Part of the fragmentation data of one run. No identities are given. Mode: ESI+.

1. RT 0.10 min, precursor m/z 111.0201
56.965; 21 | 70.013; 3 | 70.942; 2 | 72.937; 3 | 79.018; 29 | 87.004; 64 | 88.004; 95 | 88.023; 30 | 88.952; 2 | 89.002; 25 | 96.009; 12 | 97.009; 100 | 98.007; 21 | 106.015; 9

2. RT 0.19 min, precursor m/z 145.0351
55.935; 3 | 56.965; 4 | 62.929; 3 | 84.960; 94 | 97.008; 9 | 102.970; 33 | 116.972; 5 | 118.967; 8 | 119.975; 2 | 120.981; 26 | 121.966; 17 | 122.019; 100 | 138.991; 4 | 145.035; 2

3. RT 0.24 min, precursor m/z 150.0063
82.014; 5 | 86.993; 8 | 100.024; 53 | 105.003; 31 | 105.963; 12 | 107.950; 9 | 110.008; 6 | 118.035; 25 | 122.019; 15 | 123.014; 10 | 125.961; 15 | 128.019; 100 | 130.966; 10 | 146.030; 26

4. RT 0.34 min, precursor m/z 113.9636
55.935; 10 | 71.029; 3 | 72.937; 24 | 73.047; 17 | 90.948; 18 | 91.057; 100 | 93.037; 3 | 108.958; 7 | 113.964; 4

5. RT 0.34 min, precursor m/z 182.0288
72.937; 6 | 90.948; 4 | 112.966; 3 | 113.964; 51 | 116.966; 14 | 130.982; 18 | 131.974; 34 | 141.959; 7 | 144.997; 16 | 156.997; 8 | 158.017; 4 | 159.013; 100 | 159.969; 14 | 160.013; 4

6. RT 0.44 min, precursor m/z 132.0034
71.930; 43 | 72.937; 100 | 86.096; 92 | 88.004; 69 | 89.002; 29 | 90.948; 70 | 97.009; 74 | 98.007; 33 | 99.003; 45 | 107.950; 43 | 108.958; 25 | 113.964; 50 | 122.019; 75 | 125.961; 87

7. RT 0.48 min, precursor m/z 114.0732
55.935; 12 | 72.937; 8 | 73.047; 17 | 79.021; 2 | 90.948; 6 | 91.057; 100 | 92.057; 3 | 93.037; 3 | 108.958; 2 | 114.073; 3

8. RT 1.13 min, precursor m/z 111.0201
56.965; 27 | 70.013; 2 | 79.018; 35 | 87.004; 45 | 88.004; 97 | 88.023; 31 | 89.002; 22 | 96.009; 8 | 97.009; 100 | 98.007; 21 | 106.015; 7

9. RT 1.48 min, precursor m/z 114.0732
55.935; 6 | 72.937; 4 | 73.047; 18 | 79.021; 2 | 90.948; 2 | 91.057; 100 | 92.057; 2 | 93.036; 3 | 114.074; 3

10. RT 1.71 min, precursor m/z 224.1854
102.949; 5 | 113.963; 16 | 132.958; 20 | 137.964; 8 | 141.959; 7 | 155.975; 100 | 156.982; 25 | 159.947; 6 | 174.993; 9 | 177.956; 60 | 178.957; 6 | 200.972; 64 | 201.944; 16 | 206.948; 7

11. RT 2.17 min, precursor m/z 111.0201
56.965; 28 | 70.013; 3 | 72.937; 2 | 79.018; 38 | 87.004; 43 | 88.004; 97 | 88.023; 35 | 89.002; 23 | 96.009; 9 | 97.009; 100 | 98.007; 23 | 106.015; 7

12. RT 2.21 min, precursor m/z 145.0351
56.965; 4 | 62.929; 3 | 84.960; 96 | 85.963; 2 | 97.008; 10 | 102.970; 32 | 116.972; 4 | 118.967; 6 | 120.981; 22 | 121.966; 18 | 122.019; 100 | 138.992; 4 | 145.035; 2

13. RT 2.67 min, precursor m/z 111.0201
56.965; 27 | 57.935; 2 | 70.013; 3 | 79.018; 34 | 87.004; 45 | 88.004; 100 | 88.023; 34 | 89.002; 22 | 96.009; 8 | 97.009; 98 | 98.007; 25 | 106.015; 8

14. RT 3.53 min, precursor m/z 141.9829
56.943; 8 | 56.965; 8 | 70.013; 8 | 72.937; 22 | 79.018; 92 | 88.023; 100 | 90.948; 18 | 97.029; 8 | 108.958; 6 | 113.964; 47 | 116.972; 9 | 118.968; 29 | 120.024; 24 | 131.974; 30

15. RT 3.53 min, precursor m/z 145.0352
56.965; 5 | 62.929; 5 | 84.960; 70 | 90.020; 2 | 97.008; 11 | 100.112; 4 | 102.970; 24 | 116.972; 3 | 118.967; 5 | 120.981; 20 | 121.966; 27 | 122.019; 100 | 138.991; 3 | 145.035; 3

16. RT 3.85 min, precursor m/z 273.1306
84.960; 18 | 192.962; 24 | 204.931; 9 | 206.888; 7 | 210.973; 6 | 212.923; 8 | 215.978; 26 | 224.899; 18 | 224.922; 7 | 232.928; 35 | 249.926; 9 | 250.879; 16 | 250.940; 18 | 273.131; 100

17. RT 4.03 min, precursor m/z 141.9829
56.965; 10 | 70.013; 7 | 72.937; 16 | 79.018; 87 | 88.023; 100 | 90.948; 12 | 97.008; 5 | 97.028; 7 | 108.958; 5 | 113.964; 32 | 116.972; 7 | 118.968; 29 | 120.024; 17 | 131.974; 20

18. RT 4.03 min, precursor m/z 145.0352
62.929; 6 | 81.014; 3 | 84.960; 56 | 90.020; 3 | 97.008; 10 | 100.112; 5 | 102.970; 20 | 103.956; 3 | 109.101; 3 | 116.972; 4 | 118.967; 5 | 120.981; 14 | 121.966; 39 | 122.019; 100

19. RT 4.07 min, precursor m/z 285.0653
90.948; 11 | 113.096; 100 | 116.972; 13 | 142.979; 11 | 165.992; 13 | 175.977; 24 | 186.034; 11 | 200.013; 29 | 214.029; 40 | 220.906; 42 | 232.039; 31 | 233.899; 45 | 261.894; 35 | 262.049; 38

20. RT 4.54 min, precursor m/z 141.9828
56.965; 8 | 59.931; 3 | 70.013; 9 | 72.937; 8 | 79.018; 94 | 88.023; 100 | 90.948; 5 | 97.008; 2 | 97.028; 7 | 113.964; 13 | 116.972; 4 | 118.967; 20 | 120.023; 9 | 131.974; 8

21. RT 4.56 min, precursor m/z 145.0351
62.929; 9 | 81.015; 4 | 84.960; 44 | 90.020; 6 | 97.008; 8 | 100.112; 4 | 102.970; 15 | 103.955; 4 | 116.972; 3 | 118.967; 4 | 120.981; 12 | 121.966; 55 | 122.019; 100 | 145.035; 3

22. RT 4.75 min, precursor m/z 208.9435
72.045; 19 | 84.960; 100 | 102.970; 33 | 117.959; 11 | 120.047; 10 | 120.981; 24 | 125.986; 11 | 143.997; 45 | 149.060; 7 | 162.007; 7 | 173.074; 13 | 192.068; 32 | 203.938; 32 | 208.944; 10

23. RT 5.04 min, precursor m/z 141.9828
56.965; 10 | 59.931; 3 | 70.013; 9 | 72.937; 6 | 79.018; 100 | 88.023; 95 | 90.948; 5 | 97.028; 8 | 113.964; 10 | 116.972; 4 | 118.967; 20 | 120.024; 5 | 131.974; 9 | 141.984; 3

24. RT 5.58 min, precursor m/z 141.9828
56.965; 10 | 59.931; 3 | 70.013; 9 | 72.937; 6 | 79.018; 91 | 88.023; 100 | 90.948; 4 | 97.028; 7 | 113.964; 12 | 116.972; 4 | 118.967; 20 | 120.024; 4 | 131.974; 7

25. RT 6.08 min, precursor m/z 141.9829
56.943; 2 | 56.965; 12 | 59.931; 2 | 70.013; 9 | 72.937; 7 | 79.018; 100 | 88.023; 99 | 90.948; 6 | 97.028; 8 | 108.958; 2 | 113.964; 13 | 116.972; 4 | 118.967; 17 | 131.974; 9

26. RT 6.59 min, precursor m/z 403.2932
58.902; 3 | 250.942; 3 | 252.125; 3 | 261.010; 3 | 283.262; 45 | 284.266; 18 | 308.807; 4 | 403.293; 100

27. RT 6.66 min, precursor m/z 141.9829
56.965; 11 | 70.013; 10 | 72.937; 5 | 79.018; 100 | 88.023; 97 | 90.948; 4 | 97.028; 6 | 113.964; 8 | 116.972; 3 | 118.967; 14 | 131.974; 6

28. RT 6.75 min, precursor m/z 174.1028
84.960; 12 | 107.950; 12 | 122.019; 53 | 125.961; 16 | 126.954; 18 | 130.966; 38 | 132.003; 14 | 144.966; 20 | 148.977; 100 | 149.979; 21 | 150.014; 69 | 150.973; 20 | 151.941; 15 | 174.102; 35

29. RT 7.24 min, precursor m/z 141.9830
56.965; 11 | 70.013; 9 | 72.937; 3 | 79.018; 98 | 88.023; 100 | 97.028; 8 | 113.964; 6 | 116.972; 3 | 118.967; 13 | 131.974; 4

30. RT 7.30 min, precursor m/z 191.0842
71.061; 18 | 72.937; 19 | 105.963; 30 | 113.964; 93 | 123.964; 27 | 128.019; 28 | 131.974; 94 | 139.982; 21 | 141.958; 23 | 148.977; 21 | 159.969; 27 | 166.988; 19 | 167.977; 28 | 191.083; 100

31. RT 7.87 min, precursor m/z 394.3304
57.070; 4 | 153.804; 4 | 184.073; 47 | 184.115; 4 | 227.202; 5 | 264.268; 20 | 283.819; 5 | 327.037; 4 | 394.328; 100

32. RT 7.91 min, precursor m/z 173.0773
71.930; 7 | 89.940; 11 | 99.003; 4 | 100.112; 5 | 107.950; 19 | 122.019; 26 | 125.961; 31 | 130.966; 34 | 131.968; 5 | 132.004; 5 | 148.977; 100 | 149.979; 14 | 150.014; 38 | 173.080; 20

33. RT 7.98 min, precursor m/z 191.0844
71.061; 19 | 96.995; 16 | 105.963; 21 | 113.964; 47 | 121.966; 14 | 123.964; 20 | 123.972; 9 | 128.019; 21 | 131.974; 51 | 148.977; 11 | 158.961; 14 | 159.970; 10 | 167.977; 7 | 191.083; 100

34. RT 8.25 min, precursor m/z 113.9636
59.061; 5 | 71.029; 100 | 72.081; 3 | 72.937; 8 | 80.035; 42 | 83.061; 15 | 90.001; 16 | 90.948; 3 | 91.001; 21 | 91.057; 6 | 96.081; 3 | 99.006; 15 | 100.006; 12 | 100.024; 5

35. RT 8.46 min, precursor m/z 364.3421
57.070; 40 | 71.086; 47 | 89.060; 100 | 90.977; 100 | 116.070; 45 | 181.861; 44 | 229.076; 61 | 268.093; 50 | 275.907; 52

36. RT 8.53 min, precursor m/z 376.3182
57.962; 3 | 83.036; 3 | 90.976; 18 | 184.888; 5 | 258.903; 3 | 283.927; 4 | 347.121; 3 | 376.319; 100

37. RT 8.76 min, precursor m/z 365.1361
80.948; 9 | 86.007; 5 | 90.977; 23 | 138.151; 6 | 365.136; 100

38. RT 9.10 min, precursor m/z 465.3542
90.977; 2 | 98.979; 2 | 165.944; 2 | 184.072; 10 | 257.758; 2 | 427.443; 2 | 465.355; 100

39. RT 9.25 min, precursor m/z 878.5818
57.070; 3 | 71.073; 4 | 85.102; 4 | 86.097; 30 | 95.086; 3 | 119.116; 3 | 125.000; 3 | 146.982; 51 | 184.073; 100 | 460.706; 3 | 605.546; 5 | 627.535; 6 | 751.526; 4 | 810.608; 5

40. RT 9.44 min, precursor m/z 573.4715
56.901; 3 | 67.985; 3 | 190.097; 4 | 193.131; 9 | 236.137; 100 | 299.373; 4 | 358.824; 4 | 573.472; 71

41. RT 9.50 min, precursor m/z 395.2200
86.096; 13 | 125.001; 5 | 158.994; 6 | 173.010; 12 | 174.990; 20 | 181.052; 5 | 184.073; 100 | 189.005; 19 | 227.200; 5 | 236.237; 13 | 264.269; 41 | 265.271; 12 | 331.178; 16 | 349.189; 13

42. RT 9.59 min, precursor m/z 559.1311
91.057; 15 | 93.054; 5 | 223.064; 4 | 224.065; 3 | 225.062; 7 | 227.039; 5 | 287.007; 5 | 301.059; 7 | 302.061; 4 | 303.057; 3 | 357.068; 8 | 358.068; 7 | 359.066; 8 | 559.131; 100

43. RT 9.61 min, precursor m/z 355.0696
59.050; 5 | 73.047; 10 | 90.977; 8 | 91.057; 100 | 103.075; 68 | 177.183; 6 | 285.009; 35 | 303.020; 6 | 308.900; 35 | 309.899; 8 | 355.071; 33

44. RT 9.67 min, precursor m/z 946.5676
86.096; 51 | 91.925; 10 | 91.930; 12 | 146.981; 100 | 299.920; 8 | 497.305; 9 | 746.741; 9 | 751.527; 10 | 810.596; 18 | 827.198; 10

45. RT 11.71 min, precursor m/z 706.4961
237.049; 6 | 283.247; 6 | 327.074; 9 | 383.141; 24 | 439.204; 67 | 440.203; 10 | 495.265; 100 | 496.273; 24 | 551.328; 36 | 578.654; 6 | 607.390; 35 | 633.452; 6 | 658.201; 6 | 663.448; 12

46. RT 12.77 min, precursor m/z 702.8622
90.977; 48 | 158.964; 55 | 226.951; 100 | 294.938; 5 | 362.926; 18 | 430.913; 4

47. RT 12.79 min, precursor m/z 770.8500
86.096; 4 | 90.977; 34 | 146.981; 3 | 158.964; 42 | 184.074; 17 | 226.951; 100 | 294.937; 5 | 362.927; 22 | 430.914; 10

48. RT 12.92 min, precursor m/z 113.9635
59.061; 2 | 62.024; 3 | 71.029; 100 | 72.937; 3 | 80.034; 34 | 83.060; 5 | 90.001; 5 | 90.948; 2 | 91.001; 16 | 91.999; 3 | 99.006; 4 | 100.006; 3 | 100.024; 5

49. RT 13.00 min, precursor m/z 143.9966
56.965; 14 | 62.929; 4 | 70.013; 11 | 79.018; 100 | 81.014; 2 | 84.960; 11 | 88.023; 65 | 97.028; 2 | 102.970; 4 | 120.981; 3 | 121.966; 19 | 122.019; 4

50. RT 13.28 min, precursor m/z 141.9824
56.943; 13 | 56.965; 10 | 70.013; 10 | 72.937; 48 | 79.018; 96 | 88.023; 100 | 90.948; 37 | 97.008; 9 | 97.028; 6 | 108.958; 13 | 113.964; 97 | 118.968; 15 | 120.023; 34 | 131.974; 68

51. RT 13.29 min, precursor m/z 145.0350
56.965; 3 | 62.929; 6 | 81.014; 4 | 84.960; 54 | 90.020; 3 | 97.008; 9 | 102.970; 19 | 103.956; 3 | 118.967; 2 | 120.981; 13 | 121.966; 36 | 122.019; 100 | 145.035; 3

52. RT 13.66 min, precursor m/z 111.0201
56.965; 29 | 70.013; 2 | 70.942; 3 | 72.937; 2 | 79.018; 38 | 87.004; 79 | 88.004; 93 | 88.023; 46 | 88.952; 4 | 89.002; 23 | 96.009; 15 | 97.010; 100 | 98.007; 25 | 106.015; 7

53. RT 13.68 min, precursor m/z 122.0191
56.965; 26 | 70.013; 10 | 79.018; 93 | 84.960; 5 | 88.023; 100 | 97.008; 12 | 97.028; 9 | 99.003; 2 | 122.019; 51

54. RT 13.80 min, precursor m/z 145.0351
55.935; 4 | 56.965; 4 | 62.929; 3 | 84.960; 100 | 85.963; 2 | 90.948; 3 | 97.008; 9 | 102.970; 33 | 116.972; 4 | 118.967; 7 | 120.981; 26 | 121.966; 17 | 122.019; 95 | 138.992; 4

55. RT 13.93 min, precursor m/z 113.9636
53.939; 2 | 55.935; 42 | 71.029; 3 | 71.941; 3 | 72.937; 37 | 73.047; 19 | 79.021; 2 | 83.060; 2 | 88.968; 3 | 90.948; 27 | 91.057; 100 | 93.037; 3 | 108.958; 9 | 113.964; 5

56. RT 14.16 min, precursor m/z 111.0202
56.965; 34 | 70.013; 4 | 70.942; 2 | 72.937; 2 | 79.018; 41 | 87.004; 59 | 88.004; 100 | 88.023; 39 | 89.002; 26 | 96.009; 10 | 97.010; 98 | 98.007; 25 | 106.015; 9

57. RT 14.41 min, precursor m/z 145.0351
56.965; 5 | 62.929; 4 | 84.960; 96 | 85.963; 2 | 97.008; 10 | 102.970; 34 | 116.972; 4 | 118.967; 4 | 120.981; 27 | 121.966; 21 | 122.019; 100 | 138.991; 3 | 145.035; 2

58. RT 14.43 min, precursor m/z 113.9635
55.935; 20 | 71.029; 2 | 72.937; 18 | 73.047; 18 | 79.021; 2 | 90.948; 12 | 91.057; 100 | 93.037; 3 | 108.958; 5 | 113.964; 3

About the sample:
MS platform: Q Exactive
This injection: run type: pooled QC; method: Luna 1.6 um C18 PS
Dataset: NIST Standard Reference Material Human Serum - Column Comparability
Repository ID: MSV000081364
